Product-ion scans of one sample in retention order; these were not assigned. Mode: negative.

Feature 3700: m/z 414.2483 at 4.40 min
84.012/10, 113.069/10
130.090/39, 144.030/10
156.084/19, 199.073/19
216.056/19, 225.130/10
281.130/10, 283.152/19
317.087/10, 407.138/10
414.243/100

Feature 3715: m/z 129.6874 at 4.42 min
45.000/100, 74.024/20
82.068/40, 88.041/20

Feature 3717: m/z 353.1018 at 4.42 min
59.018/23, 61.022/6
71.990/12, 83.015/6
86.005/12, 88.037/6
89.025/12, 89.045/6
91.026/6, 100.040/17
101.027/12, 101.037/6
103.028/12, 119.035/23
120.011/6, 120.032/12
120.042/6, 121.032/6
130.089/100, 131.094/29
132.014/78, 132.090/23
132.101/12, 142.043/6
173.033/6, 177.994/6

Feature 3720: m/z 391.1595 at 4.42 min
41.998/15, 130.084/15
148.995/45, 164.060/30
166.069/15, 169.029/15
176.055/30, 194.071/30
197.101/30, 211.099/15
240.104/100, 283.164/30
293.012/15

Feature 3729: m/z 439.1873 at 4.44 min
71.015/2, 88.041/58
146.083/23, 218.103/100
219.107/2

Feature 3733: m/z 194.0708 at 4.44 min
41.016/100, 106.036/50
115.016/50, 132.051/50
149.055/50

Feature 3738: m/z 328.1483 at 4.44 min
74.025/9, 74.030/12
84.046/3, 89.023/3
102.052/6, 104.033/3
126.098/3, 127.050/6
130.090/9, 134.048/9
141.069/3, 146.044/100
147.044/3, 147.055/6
148.055/9, 179.112/3
223.112/6, 236.140/3
254.148/3, 266.148/6
267.075/3

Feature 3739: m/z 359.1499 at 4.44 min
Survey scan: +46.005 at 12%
59.016/21, 89.027/15
130.088/100, 146.046/5
147.044/5, 190.040/10
214.037/5, 241.043/5
258.108/5, 297.119/5
359.148/45

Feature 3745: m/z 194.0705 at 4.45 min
41.014/50, 42.000/100
179.028/50

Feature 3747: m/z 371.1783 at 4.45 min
59.015/40, 88.038/100
143.043/20, 146.080/60
210.070/20, 218.100/80
240.071/40, 240.080/20

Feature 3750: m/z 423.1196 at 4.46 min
57.978/25, 59.013/25
84.017/50, 89.021/25
89.031/25, 100.034/25
119.037/50, 130.085/50
130.094/50, 142.049/50
144.036/50, 145.039/50
146.048/50, 153.937/25
166.053/25, 166.069/25
168.038/25, 172.115/25
183.103/25, 186.048/25
187.042/25, 188.041/25
194.062/50, 201.121/75
202.126/50, 203.084/75
216.056/100, 217.051/50
227.065/50, 227.078/50
229.130/75, 246.065/50
255.127/50, 273.135/75
306.083/50, 407.119/50

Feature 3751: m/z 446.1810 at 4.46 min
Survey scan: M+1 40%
108.896/11, 130.085/42
146.044/21, 146.051/11
187.040/11, 194.064/21
202.022/21, 204.000/11
204.018/32, 218.025/11
218.110/21, 225.092/21
225.105/11, 226.086/11
243.107/21, 253.084/21
271.098/11, 273.114/11
277.006/11, 277.069/11
288.066/11, 297.079/42
298.993/11, 313.084/21
315.096/100, 316.085/11
325.190/11, 333.108/21

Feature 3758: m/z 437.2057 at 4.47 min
71.013/3, 88.041/52
130.085/2, 144.026/8
146.080/14, 216.085/2
218.104/100, 219.103/3

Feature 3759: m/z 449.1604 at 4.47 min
55.021/3, 59.012/3
83.015/11, 85.010/5
88.040/5, 89.023/3
100.040/3, 130.090/5
142.056/13, 143.056/3
145.036/24, 146.041/3
154.049/9, 166.050/3
168.045/3, 169.029/3
187.040/22, 198.052/3
198.065/3, 210.059/3
216.061/3, 217.051/14
218.104/16, 218.125/3
219.109/3, 228.070/22
246.063/3, 247.062/100
248.057/3, 288.083/3
312.083/3, 330.094/3
348.109/56, 349.114/3
431.149/3

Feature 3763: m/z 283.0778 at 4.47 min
61.990/100, 130.089/49

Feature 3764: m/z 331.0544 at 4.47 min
43.017/6, 43.021/3
58.031/6, 59.016/3
61.987/9, 74.023/6
84.049/6, 88.038/3
102.052/19, 130.089/59
146.044/100, 152.991/3
283.252/3

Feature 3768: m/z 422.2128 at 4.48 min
59.013/3, 88.044/6
89.021/3, 130.086/6
146.048/3, 150.023/3
157.139/6, 167.051/9
186.048/3, 187.044/3
190.033/3, 194.066/3
199.028/3, 201.087/6
201.095/3, 201.125/100
229.135/3, 230.131/3
259.063/3, 407.153/3

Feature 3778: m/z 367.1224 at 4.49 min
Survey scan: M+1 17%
43.018/4, 58.031/3
71.016/3, 74.024/4
102.055/15, 113.025/3
115.021/4, 146.046/100
157.028/3, 169.034/3
187.040/11, 205.053/2
277.074/5

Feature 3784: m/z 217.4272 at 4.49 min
42.001/13, 44.016/32
59.018/9, 71.017/13
71.052/97, 72.013/3
88.041/100, 99.046/30
116.074/12, 129.054/3
146.087/73

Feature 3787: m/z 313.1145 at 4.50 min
59.012/50, 88.040/100
90.030/50, 91.026/50
100.041/100, 101.027/50
119.040/100, 130.085/100
146.082/100, 150.057/100
177.050/50, 296.086/50

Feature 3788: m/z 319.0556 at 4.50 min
61.988/64, 71.011/16
72.991/16, 88.041/100
98.027/16, 115.026/32
146.080/80, 157.028/16
187.048/16, 188.035/32
218.102/80

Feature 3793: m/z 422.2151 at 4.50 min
88.041/5, 125.001/5
130.087/10, 148.021/5
157.134/10, 187.036/5
199.045/20, 201.085/5
201.122/100, 218.100/5

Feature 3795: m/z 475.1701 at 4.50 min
71.015/3, 88.041/45
146.080/7, 218.100/100
219.109/3, 459.197/7

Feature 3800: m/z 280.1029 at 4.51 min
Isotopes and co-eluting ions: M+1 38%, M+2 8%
58.029/6, 58.035/3
59.015/100, 71.016/6
83.015/6, 88.046/3
89.023/20, 100.040/36
101.026/12, 119.035/17
146.089/7

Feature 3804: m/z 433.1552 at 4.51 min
46.999/67, 59.015/67
74.023/67, 74.030/33
113.067/33, 130.082/33
142.049/33, 146.048/33
154.047/33, 157.026/33
169.023/33, 177.069/33
186.040/33, 187.035/33
187.052/33, 196.036/67
196.048/100, 218.108/33
264.028/33, 271.093/33
335.088/33, 358.113/33
389.146/33, 433.152/67

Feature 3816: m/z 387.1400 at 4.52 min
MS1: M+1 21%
58.030/3, 59.011/3
71.020/6, 88.040/100
102.059/16, 146.046/51
146.085/31, 150.052/4
218.100/58, 240.080/3
240.093/3, 313.114/3

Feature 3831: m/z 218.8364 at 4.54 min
41.998/6, 44.017/27
45.019/4, 59.013/3
71.017/10, 71.050/69
72.017/4, 72.052/34
74.025/2, 88.042/100
89.042/27, 99.044/31
100.052/13, 116.036/2
116.069/15, 117.072/2
146.083/64, 147.082/24

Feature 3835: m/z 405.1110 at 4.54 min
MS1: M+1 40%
59.013/4, 71.014/7
71.047/4, 71.052/4
74.025/4, 88.038/100
89.045/4, 99.047/7
102.052/4, 144.036/4
146.043/34, 146.080/40
147.089/4, 148.043/7
218.102/87, 219.117/4
220.105/7, 256.034/4
256.054/4, 303.024/4

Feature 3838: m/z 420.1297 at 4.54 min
78.958/8, 88.037/5
125.000/15, 152.997/3
160.066/3, 171.011/3
199.037/100, 200.046/3

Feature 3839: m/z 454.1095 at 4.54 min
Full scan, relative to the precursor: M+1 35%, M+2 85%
86.020/9, 108.902/9
111.053/9, 112.004/19
120.009/9, 124.998/9
130.085/9, 171.004/9
180.116/19, 181.092/9
199.035/100, 209.087/9
224.098/9, 229.132/37
230.146/9, 255.111/9
258.097/9, 294.006/9
298.162/9, 299.128/9
340.177/9

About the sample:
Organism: Homo sapiens
Acquired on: ABI Sciex 6600 TripleTOF
Study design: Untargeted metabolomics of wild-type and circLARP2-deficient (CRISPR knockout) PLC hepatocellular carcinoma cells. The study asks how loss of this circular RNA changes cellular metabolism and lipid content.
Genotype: circLARP2 knockout
Material: Cultured cells
Strain: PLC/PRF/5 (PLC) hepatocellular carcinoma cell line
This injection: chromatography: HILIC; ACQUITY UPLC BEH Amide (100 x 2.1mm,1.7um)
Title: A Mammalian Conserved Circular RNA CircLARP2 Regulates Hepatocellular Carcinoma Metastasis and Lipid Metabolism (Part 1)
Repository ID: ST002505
